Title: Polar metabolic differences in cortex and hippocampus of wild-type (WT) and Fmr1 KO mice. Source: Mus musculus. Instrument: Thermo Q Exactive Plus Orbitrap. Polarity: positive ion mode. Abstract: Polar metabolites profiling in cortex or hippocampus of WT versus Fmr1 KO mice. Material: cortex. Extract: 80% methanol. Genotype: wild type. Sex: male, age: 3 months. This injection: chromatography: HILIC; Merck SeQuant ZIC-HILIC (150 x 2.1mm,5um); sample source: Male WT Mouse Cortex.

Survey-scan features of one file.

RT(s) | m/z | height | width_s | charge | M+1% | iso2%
6 | 73.077 | 2.5e5 | 6 | - | - | -
10 | 165.048 | 4.2e4 | 36 | - | - | -
10 | 198.149 | 3.4e4 | 20 | - | - | -
12 | 86.060 | 4.9e5 | 6 | - | - | -
12 | 317.115 | 4.5e4 | 12 | - | - | -
13 | 105.111 | 1.5e5 | 10 | - | - | -
13 | 138.066 | 4.4e4 | 18 | - | - | -
13 | 283.175 | 3.7e4 | 12 | - | - | -
16 | 172.112 | 6.9e5 | 9 | - | - | -
16 | 191.085 | 2.1e5 | 7 | - | - | -
16 | 327.073 | 1.2e5 | 12 | - | - | -
16 | 174.091 | 1.1e5 | 9 | - | - | -
16 | 530.529 | 8.8e4 | 9 | - | - | -
16 | 156.081 | 6.3e4 | 22 | - | - | -
16 | 266.284 | 5.2e4 | 9 | - | - | -
16 | 465.196 | 5.1e4 | 16 | - | - | -
16 | 106.065 | 3.5e4 | 12 | - | - | -
16 | 394.300 | 3.5e4 | 20 | - | - | -
16 | 231.149 | 3.5e4 | 51 | - | - | -
16 | 108.056 | 3.2e4 | 16 | - | - | -
16 | 222.116 | 2.9e4 | 16 | - | - | -
16 | 158.129 | 2.8e4 | 10 | - | - | -
18 | 163.087 | 4.4e4 | 67 | - | - | -
18 | 182.118 | 3.3e4 | 13 | - | - | -
18 | 209.190 | 3.1e4 | 22 | - | - | -
18 | 176.107 | 2.9e4 | 19 | - | - | -
19 | 212.087 | 4.9e4 | 12 | - | - | -
22 | 550.628 | 3.5e4 | 57 | - | - | -
22 | 301.141 | 3.2e4 | 63 | - | - | -
22 | 366.210 | 2.7e4 | 19 | - | - | -
23 | 88.022 | 4.7e5 | 28 | - | - | -
23 | 129.048 | 1.3e5 | 13 | - | - | -
23 | 213.138 | 1.3e5 | 10 | - | - | -
23 | 352.182 | 1.2e5 | 13 | - | - | -
23 | 425.128 | 1.0e5 | 12 | - | - | -
23 | 143.064 | 6.2e4 | 26 | - | - | -
23 | 164.093 | 4.9e4 | 31 | - | - | -
23 | 160.076 | 4.1e4 | 38 | - | - | -
23 | 160.097 | 3.5e4 | 63 | - | - | -
23 | 170.154 | 3.5e4 | 34 | - | - | -
23 | 126.103 | 2.8e4 | 12 | - | - | -
23 | 100.051 | 2.7e4 | 58 | - | - | -
25 | 168.069 | 6.4e5 | 9 | - | - | -
25 | 278.038 | 4.6e5 | 13 | 1 | 6 | -
25 | 444.404 | 2.6e5 | 12 | - | - | -
25 | 198.128 | 2.2e5 | 13 | - | - | -
25 | 290.074 | 2.1e5 | 12 | - | - | -
25 | 274.097 | 2.0e5 | 16 | - | - | -
25 | 183.095 | 1.6e5 | 13 | - | - | -
25 | 369.084 | 1.6e5 | 15 | - | - | -
25 | 198.079 | 1.6e5 | 7 | - | - | -
25 | 411.094 | 1.4e5 | 15 | - | - | -
25 | 458.384 | 1.3e5 | 6 | - | - | -
25 | 292.072 | 9.2e4 | 18 | - | - | -
25 | 413.092 | 8.6e4 | 22 | - | - | -
25 | 173.074 | 7.8e4 | 13 | - | - | -
25 | 409.151 | 5.1e4 | 18 | - | - | -
25 | 190.050 | 4.8e4 | 31 | - | - | -
25 | 181.060 | 4.5e4 | 26 | - | - | -
25 | 256.169 | 4.5e4 | 7 | - | - | -
25 | 160.103 | 4.4e4 | 13 | - | - | -
25 | 148.087 | 4.4e4 | 42 | - | - | -
25 | 170.060 | 4.4e4 | 22 | - | - | -
25 | 150.103 | 4.3e4 | 25 | - | - | -
25 | 148.112 | 4.0e4 | 16 | - | - | -
25 | 274.274 | 3.5e4 | 63 | - | - | -
25 | 405.199 | 3.4e4 | 58 | - | - | -
25 | 176.143 | 2.7e4 | 15 | - | - | -
25 | 90.018 | 2.6e4 | 18 | - | - | -
26 | 212.106 | 5.5e4 | 13 | - | - | -
26 | 118.083 | 5.0e4 | 16 | - | - | -
26 | 123.117 | 3.5e4 | 61 | - | - | -
26 | 103.087 | 3.4e4 | 31 | - | - | -
26 | 215.094 | 3.1e4 | 31 | - | - | -
26 | 242.158 | 3.0e4 | 35 | - | - | -
26 | 187.144 | 2.7e4 | 22 | - | - | -
28 | 224.914 | 2.6e5 | 13 | - | - | -
28 | 382.041 | 1.1e5 | 10 | - | - | -
28 | 276.095 | 8.1e4 | 29 | - | - | -
28 | 131.962 | 6.9e4 | 10 | - | - | -
28 | 123.965 | 6.6e4 | 25 | - | - | -
28 | 145.979 | 5.5e4 | 12 | - | - | -
28 | 228.911 | 5.1e4 | 18 | - | - | -
28 | 171.055 | 4.2e4 | 9 | - | - | -
28 | 235.205 | 3.3e4 | 29 | - | - | -
28 | 213.185 | 2.8e4 | 31 | - | - | -
28 | 174.112 | 2.5e4 | 12 | - | - | -
29 | 103.956 | 7.2e5 | 20 | - | - | -
29 | 105.954 | 3.8e5 | 19 | - | - | -
29 | 226.913 | 2.4e5 | 13 | - | - | -
29 | 280.036 | 2.2e5 | 13 | - | - | -
29 | 121.966 | 1.3e5 | 13 | - | - | -
29 | 238.026 | 7.7e4 | 23 | - | - | -
29 | 187.107 | 4.5e4 | 31 | - | - | -
29 | 129.070 | 3.2e4 | 64 | - | - | -
29 | 134.118 | 2.6e4 | 12 | - | - | -
31 | 277.180 | 3.8e4 | 22 | - | - | -
31 | 124.039 | 3.7e4 | 53 | - | - | -
32 | 164.115 | 2.8e4 | 19 | - | - | -
32 | 93.070 | 2.5e4 | 23 | - | - | -
34 | 88.079 | 3.2e4 | 16 | - | - | -
34 | 120.066 | 3.0e4 | 10 | - | - | -
34 | 82.066 | 2.7e4 | 15 | - | - | -
34 | 124.112 | 2.2e4 | 13 | - | - | -
35 | 332.185 | 3.3e4 | 16 | - | - | -
35 | 192.159 | 2.4e4 | 18 | - | - | -
37 | 118.091 | 5.1e4 | 51 | - | - | -
37 | 121.029 | 3.2e4 | 10 | - | - | -
37 | 225.123 | 3.1e4 | 7 | - | - | -
37 | 270.242 | 2.9e4 | 42 | - | - | -
38 | 214.216 | 3.3e4 | 32 | - | - | -
38 | 153.066 | 2.5e4 | 18 | - | - | -
38 | 87.056 | 2.5e4 | 18 | - | - | -
39 | 84.056 | 2.3e4 | 16 | - | - | -
41 | 158.083 | 7.3e4 | 10 | - | - | -
41 | 168.102 | 3.4e4 | 48 | - | - | -
41 | 214.180 | 3.3e4 | 25 | - | - | -
41 | 167.118 | 3.1e4 | 10 | - | - | -
41 | 399.250 | 2.9e4 | 18 | - | - | -
41 | 200.128 | 2.2e4 | 9 | - | - | -
42 | 137.096 | 3.0e4 | 37 | - | - | -
42 | 208.133 | 2.4e4 | 9 | - | - | -
42 | 97.040 | 2.3e4 | 37 | - | - | -
44 | 209.190 | 2.5e4 | 7 | - | - | -
45 | 149.082 | 3.5e4 | 60 | - | - | -
45 | 177.127 | 3.4e4 | 20 | - | - | -
45 | 133.086 | 2.5e4 | 7 | - | - | -
47 | 182.118 | 3.2e4 | 28 | - | - | -
47 | 161.132 | 3.1e4 | 23 | - | - | -
47 | 167.093 | 3.1e4 | 41 | - | - | -
47 | 135.117 | 3.1e4 | 10 | - | - | -
48 | 217.107 | 5.0e4 | 67 | - | - | -
48 | 167.107 | 3.6e4 | 45 | - | - | -
48 | 664.456 | 2.4e4 | 10 | - | - | -
50 | 222.112 | 4.2e4 | 38 | - | - | -
50 | 246.134 | 2.7e4 | 7 | - | - | -
50 | 203.184 | 2.6e4 | 9 | - | - | -
50 | 295.227 | 2.5e4 | 25 | - | - | -
50 | 382.876 | 2.1e4 | 7 | - | - | -
51 | 188.092 | 2.7e4 | 12 | - | - | -
51 | 396.916 | 2.4e4 | 19 | - | - | -
51 | 267.195 | 2.4e4 | 22 | - | - | -
51 | 125.096 | 2.3e4 | 10 | - | - | -
53 | 168.069 | 6.1e5 | 6 | - | - | -
53 | 172.112 | 6.1e5 | 12 | 1 | 11 | -
53 | 86.061 | 5.9e5 | 48 | - | - | -
53 | 103.956 | 5.8e5 | 6 | - | - | -
53 | 278.038 | 4.9e5 | 6 | - | - | -
53 | 105.954 | 3.0e5 | 6 | - | - | -
53 | 409.271 | 2.9e5 | 9 | - | - | -
53 | 131.064 | 2.6e5 | 12 | - | - | -
53 | 98.072 | 2.6e5 | 48 | - | - | -
53 | 423.130 | 2.4e5 | 6 | - | - | -
53 | 290.074 | 2.4e5 | 6 | - | - | -
53 | 411.094 | 2.3e5 | 7 | - | - | -
53 | 236.028 | 2.2e5 | 9 | - | - | -
53 | 200.143 | 2.1e5 | 13 | - | - | -
53 | 280.036 | 2.1e5 | 7 | - | - | -
53 | 369.084 | 2.0e5 | 6 | - | - | -
53 | 198.128 | 1.8e5 | 13 | - | - | -
53 | 444.404 | 1.6e5 | 13 | - | - | -
53 | 393.297 | 1.5e5 | 13 | - | - | -
53 | 191.085 | 1.3e5 | 12 | - | - | -
53 | 274.097 | 1.2e5 | 7 | - | - | -
53 | 198.079 | 1.1e5 | 9 | - | - | -
53 | 425.128 | 1.1e5 | 13 | - | - | -
53 | 127.123 | 1.1e5 | 9 | - | - | -
53 | 292.073 | 1.0e5 | 6 | - | - | -
53 | 202.122 | 7.9e4 | 13 | - | - | -
53 | 137.107 | 5.4e4 | 19 | - | - | -
53 | 197.165 | 5.1e4 | 32 | - | - | -
53 | 132.077 | 4.8e4 | 34 | - | - | -
53 | 118.090 | 4.5e4 | 29 | - | - | -
53 | 173.156 | 3.8e4 | 9 | - | - | -
53 | 219.185 | 3.5e4 | 69 | - | - | -
53 | 212.033 | 3.4e4 | 35 | - | - | -
53 | 203.121 | 3.3e4 | 13 | - | - | -
53 | 391.284 | 3.3e4 | 48 | - | - | -
53 | 162.091 | 3.2e4 | 12 | - | - | -
53 | 130.065 | 3.2e4 | 9 | - | - | -
53 | 130.164 | 3.2e4 | 10 | - | - | -
53 | 292.227 | 2.9e4 | 7 | - | - | -
53 | 164.071 | 2.9e4 | 9 | - | - | -
53 | 284.331 | 2.8e4 | 26 | - | - | -
53 | 121.029 | 2.7e4 | 29 | - | - | -
54 | 435.167 | 2.8e5 | 13 | 1 | 25 | 53
54 | 232.040 | 8.9e4 | 19 | - | - | -
54 | 201.138 | 5.0e4 | 15 | - | - | -
54 | 169.097 | 4.2e4 | 35 | - | - | -
54 | 314.284 | 4.0e4 | 36 | - | - | -
54 | 465.196 | 3.8e4 | 9 | - | - | -
54 | 283.175 | 3.2e4 | 20 | - | - | -
54 | 115.076 | 2.1e4 | 15 | - | - | -
57 | 136.022 | 4.0e5 | 32 | - | - | -
57 | 463.198 | 8.2e4 | 23 | - | - | -
57 | 189.122 | 4.1e4 | 50 | - | - | -
57 | 167.118 | 3.7e4 | 20 | - | - | -
57 | 240.232 | 2.9e4 | 23 | - | - | -
57 | 208.133 | 2.8e4 | 22 | - | - | -
57 | 204.138 | 2.8e4 | 13 | - | - | -
57 | 195.113 | 2.7e4 | 15 | - | - | -
57 | 165.113 | 2.6e4 | 9 | - | - | -
58 | 118.083 | 3.2e4 | 26 | - | - | -
60 | 250.093 | 6.2e4 | 15 | - | - | -
60 | 148.097 | 4.2e4 | 54 | - | - | -
60 | 221.074 | 4.1e4 | 70 | - | - | -
60 | 201.204 | 3.1e4 | 13 | - | - | -
60 | 177.055 | 2.8e4 | 35 | - | - | -
61 | 119.086 | 5.1e5 | 97 | - | - | -
61 | 252.048 | 3.0e4 | 28 | - | - | -
61 | 213.185 | 2.9e4 | 9 | - | - | -
61 | 90.018 | 2.6e4 | 20 | - | - | -
61 | 184.133 | 2.5e4 | 18 | - | - | -
61 | 339.264 | 2.5e4 | 31 | - | - | -
63 | 121.065 | 2.8e4 | 32 | - | - | -
63 | 176.143 | 2.5e4 | 18 | - | - | -
64 | 399.250 | 2.8e4 | 12 | - | - | -
64 | 173.081 | 2.6e4 | 15 | - | - | -
66 | 92.037 | 4.3e5 | 7 | - | - | -
66 | 144.066 | 2.7e4 | 19 | - | - | -
66 | 222.149 | 2.7e4 | 35 | - | - | -
66 | 165.091 | 2.4e4 | 20 | - | - | -
66 | 213.123 | 2.3e4 | 20 | - | - | -
67 | 86.097 | 5.8e5 | 6 | - | - | -
67 | 73.077 | 2.5e5 | 6 | - | - | -
67 | 130.164 | 5.0e4 | 18 | - | - | -
67 | 288.955 | 3.7e4 | 32 | - | - | -
67 | 117.066 | 3.0e4 | 15 | - | - | -
67 | 184.170 | 2.9e4 | 23 | - | - | -
67 | 181.060 | 2.7e4 | 22 | - | - | -
67 | 366.210 | 2.6e4 | 18 | - | - | -
67 | 270.214 | 2.6e4 | 16 | - | - | -
67 | 115.112 | 2.4e4 | 15 | - | - | -
67 | 182.081 | 2.0e4 | 10 | - | - | -
69 | 235.080 | 4.0e4 | 16 | - | - | -
69 | 140.107 | 3.9e4 | 34 | - | - | -
69 | 230.248 | 3.8e4 | 15 | - | - | -
69 | 203.183 | 3.3e4 | 15 | - | - | -
69 | 235.206 | 3.2e4 | 35 | - | - | -
69 | 87.064 | 2.4e4 | 15 | - | - | -
69 | 134.118 | 2.4e4 | 13 | - | - | -
69 | 151.075 | 2.3e4 | 15 | - | - | -
69 | 327.253 | 2.0e4 | 10 | - | - | -
70 | 130.154 | 4.6e4 | 25 | - | - | -
70 | 237.196 | 4.1e4 | 39 | - | - | -
70 | 223.169 | 2.9e4 | 16 | - | - | -
73 | 118.083 | 4.2e4 | 10 | - | - | -
73 | 150.058 | 2.8e4 | 15 | - | - | -
73 | 182.118 | 2.6e4 | 10 | - | - | -
73 | 164.115 | 2.2e4 | 15 | - | - | -
75 | 172.112 | 5.4e5 | 6 | - | - | -
75 | 278.038 | 4.7e5 | 7 | - | - | -
75 | 168.069 | 4.1e5 | 6 | - | - | -
75 | 103.956 | 3.8e5 | 7 | - | - | -
75 | 409.271 | 3.7e5 | 6 | - | - | -
75 | 183.186 | 3.0e5 | 6 | - | - | -
75 | 435.167 | 2.9e5 | 7 | - | - | -
75 | 156.042 | 2.9e5 | 6 | - | - | -
75 | 243.185 | 2.5e5 | 6 | - | - | -
75 | 280.036 | 2.3e5 | 7 | - | - | -
75 | 73.077 | 2.2e5 | 6 | - | - | -
75 | 131.064 | 2.2e5 | 6 | - | - | -
75 | 411.094 | 2.1e5 | 16 | - | - | -
75 | 369.084 | 2.1e5 | 17 | - | - | -
75 | 105.954 | 2.0e5 | 7 | - | - | -
75 | 444.404 | 2.0e5 | 6 | - | - | -
75 | 423.130 | 1.9e5 | 15 | - | - | -
75 | 290.074 | 1.8e5 | 6 | - | - | -
75 | 224.914 | 1.8e5 | 15 | - | - | -
75 | 133.076 | 1.6e5 | 6 | - | - | -
75 | 236.028 | 1.5e5 | 16 | - | - | -
75 | 213.138 | 1.5e5 | 15 | - | - | -
75 | 129.048 | 1.3e5 | 13 | - | - | -
75 | 183.095 | 1.3e5 | 6 | - | - | -
75 | 327.073 | 1.3e5 | 10 | - | - | -
75 | 371.081 | 1.2e5 | 10 | - | - | -
75 | 352.182 | 1.2e5 | 16 | - | - | -
75 | 101.108 | 1.0e5 | 6 | - | - | -
75 | 176.020 | 1.0e5 | 29 | - | - | -
75 | 238.026 | 1.0e5 | 7 | - | - | -
75 | 173.074 | 9.0e4 | 15 | - | - | -
75 | 121.966 | 8.7e4 | 7 | - | - | -
75 | 204.051 | 7.6e4 | 28 | - | - | -
75 | 245.165 | 6.5e4 | 35 | - | - | -
75 | 143.064 | 6.2e4 | 22 | - | - | -
75 | 174.091 | 5.6e4 | 6 | - | - | -
75 | 187.107 | 5.5e4 | 36 | - | - | -
75 | 123.041 | 5.2e4 | 54 | - | - | -
75 | 115.123 | 5.0e4 | 35 | - | - | -
75 | 137.107 | 4.8e4 | 16 | - | - | -
75 | 173.156 | 4.1e4 | 15 | - | - | -
75 | 108.056 | 3.9e4 | 44 | - | - | -
75 | 75.056 | 3.9e4 | 58 | - | - | -
75 | 266.284 | 3.8e4 | 12 | - | - | -
75 | 160.076 | 3.5e4 | 28 | - | - | -
75 | 122.097 | 3.4e4 | 18 | - | - | -
75 | 291.253 | 3.2e4 | 7 | - | - | -
75 | 163.098 | 3.1e4 | 9 | - | - | -
75 | 290.269 | 2.9e4 | 48 | - | - | -
75 | 277.179 | 2.8e4 | 12 | - | - | -
75 | 90.018 | 2.6e4 | 7 | - | - | -
75 | 103.087 | 2.5e4 | 19 | - | - | -
75 | 139.112 | 2.4e4 | 15 | - | - | -
75 | 133.086 | 2.4e4 | 16 | - | - | -
76 | 118.082 | 4.5e4 | 22 | - | - | -
76 | 170.154 | 2.7e4 | 10 | - | - | -
76 | 107.086 | 2.7e4 | 9 | - | - | -
77 | 131.162 | 7.2e5 | 17 | 1 | 6 | -
77 | 249.185 | 3.9e4 | 50 | - | - | -
77 | 238.167 | 3.0e4 | 23 | - | - | -
77 | 144.102 | 2.6e4 | 10 | - | - | -
79 | 96.081 | 4.1e4 | 36 | - | - | -
79 | 281.247 | 3.5e4 | 18 | - | - | -
79 | 228.196 | 3.3e4 | 7 | - | - | -
80 | 212.084 | 7.9e4 | 32 | - | - | -
80 | 177.127 | 2.9e4 | 12 | - | - | -
82 | 858.524 | 1.2e5 | 9 | - | - | -
82 | 212.085 | 1.0e5 | 12 | - | - | -
82 | 215.094 | 4.7e4 | 10 | - | - | -
83 | 834.528 | 2.3e5 | 10 | 1 | 54 | -
83 | 808.559 | 1.7e5 | 6 | 1 | 52 | -
83 | 212.091 | 1.6e5 | 13 | - | - | -
83 | 890.637 | 1.3e5 | 6 | 1 | 54 | -
83 | 808.511 | 9.9e4 | 9 | 1 | 57 | -
83 | 880.512 | 8.7e4 | 7 | 1 | 66 | -
83 | 909.545 | 7.0e4 | 9 | - | - | -
85 | 887.564 | 6.7e5 | 12 | 1 | 55 | 20
85 | 788.543 | 6.3e5 | 10 | 1 | 45 | -
85 | 577.519 | 6.0e5 | 10 | 1 | 47 | 12
85 | 812.543 | 5.6e5 | 12 | 1 | 47 | -
85 | 625.519 | 4.8e5 | 10 | 1 | 46 | -
85 | 92.949 | 3.8e5 | 9 | - | - | -
85 | 651.535 | 2.9e5 | 12 | 1 | 51 | -
85 | 876.559 | 2.6e5 | 12 | 1 | 54 | -
85 | 859.531 | 2.2e5 | 10 | 1 | 53 | -
85 | 551.503 | 2.1e5 | 10 | 1 | 46 | -
85 | 885.547 | 2.0e5 | 9 | 1 | 46 | -
85 | 93.060 | 1.7e5 | 7 | - | - | -
85 | 145.986 | 1.7e5 | 9 | - | - | -
85 | 884.543 | 1.5e5 | 9 | - | - | -
85 | 766.562 | 1.3e5 | 7 | - | - | -
85 | 158.083 | 9.8e4 | 9 | - | - | -
85 | 92.947 | 9.8e4 | 10 | - | - | -
85 | 810.528 | 8.2e4 | 10 | - | - | -
85 | 598.487 | 7.5e4 | 7 | - | - | -
85 | 554.175 | 7.4e4 | 12 | - | - | -
85 | 130.155 | 6.7e4 | 13 | - | - | -
85 | 624.506 | 6.3e4 | 6 | - | - | -
85 | 824.554 | 5.5e4 | 6 | - | - | -
85 | 475.297 | 5.5e4 | 7 | - | - | -
85 | 100.510 | 5.0e4 | 7 | - | - | -
86 | 485.290 | 5.6e5 | 12 | 1 | 33 | -
86 | 762.528 | 5.3e5 | 10 | 1 | 41 | 70
86 | 663.453 | 5.1e5 | 13 | 1 | 54 | 13
86 | 662.571 | 4.9e5 | 16 | 1 | 45 | 11
86 | 840.575 | 4.7e5 | 12 | 1 | 50 | 17
86 | 502.316 | 4.3e5 | 12 | 1 | 30 | -
86 | 353.195 | 2.8e5 | 13 | - | - | -
86 | 810.681 | 2.6e5 | 16 | 1 | 55 | -
86 | 726.587 | 2.3e5 | 15 | 1 | 52 | -
86 | 338.341 | 2.2e5 | 25 | 1 | 22 | -
86 | 371.101 | 2.0e5 | 13 | - | - | -
86 | 744.598 | 2.0e5 | 12 | 1 | 43 | -
86 | 902.574 | 1.7e5 | 12 | 1 | 65 | -
86 | 782.648 | 1.7e5 | 19 | 1 | 67 | -
86 | 530.348 | 1.6e5 | 9 | - | - | -
86 | 84.509 | 1.4e5 | 6 | - | - | -
86 | 223.064 | 1.3e5 | 13 | - | - | -
86 | 605.550 | 1.3e5 | 12 | 1 | 41 | -
86 | 792.670 | 1.0e5 | 12 | - | - | -
86 | 385.273 | 9.9e4 | 30 | - | - | -
86 | 784.664 | 9.6e4 | 17 | - | - | -
86 | 326.341 | 9.3e4 | 12 | - | - | -
86 | 623.503 | 9.2e4 | 10 | - | - | -
86 | 603.535 | 8.7e4 | 10 | - | - | -
86 | 658.541 | 8.3e4 | 9 | - | - | -
86 | 297.082 | 8.1e4 | 9 | - | - | -
86 | 702.213 | 7.8e4 | 10 | - | - | -
86 | 892.656 | 7.6e4 | 22 | - | - | -
86 | 340.357 | 7.4e4 | 13 | - | - | -
86 | 372.293 | 7.0e4 | 13 | - | - | -
86 | 708.511 | 6.2e4 | 6 | - | - | -
86 | 772.629 | 5.9e4 | 9 | - | - | -
86 | 445.120 | 5.8e4 | 10 | - | - | -
86 | 355.069 | 5.7e4 | 13 | - | - | -
86 | 794.683 | 5.5e4 | 9 | - | - | -
86 | 864.621 | 4.8e4 | 7 | - | - | -
86 | 700.572 | 4.7e4 | 7 | - | - | -
86 | 299.314 | 3.9e4 | 13 | - | - | -
88 | 768.553 | 7.1e5 | 14 | 1 | 51 | 13
88 | 806.569 | 6.0e5 | 12 | 1 | 58 | -
88 | 706.538 | 5.8e5 | 13 | 1 | 39 | 12
88 | 748.527 | 5.0e5 | 12 | 1 | 63 | -
88 | 312.326 | 2.9e5 | 16 | - | - | -
88 | 834.600 | 2.3e5 | 13 | 1 | 47 | 33
88 | 724.527 | 2.0e5 | 13 | 1 | 45 | -
88 | 800.660 | 1.9e5 | 20 | 1 | 52 | -
88 | 81.618 | 1.7e5 | 6 | - | - | -
88 | 680.480 | 1.6e5 | 12 | 1 | 52 | -
88 | 774.542 | 1.3e5 | 12 | 1 | 69 | -
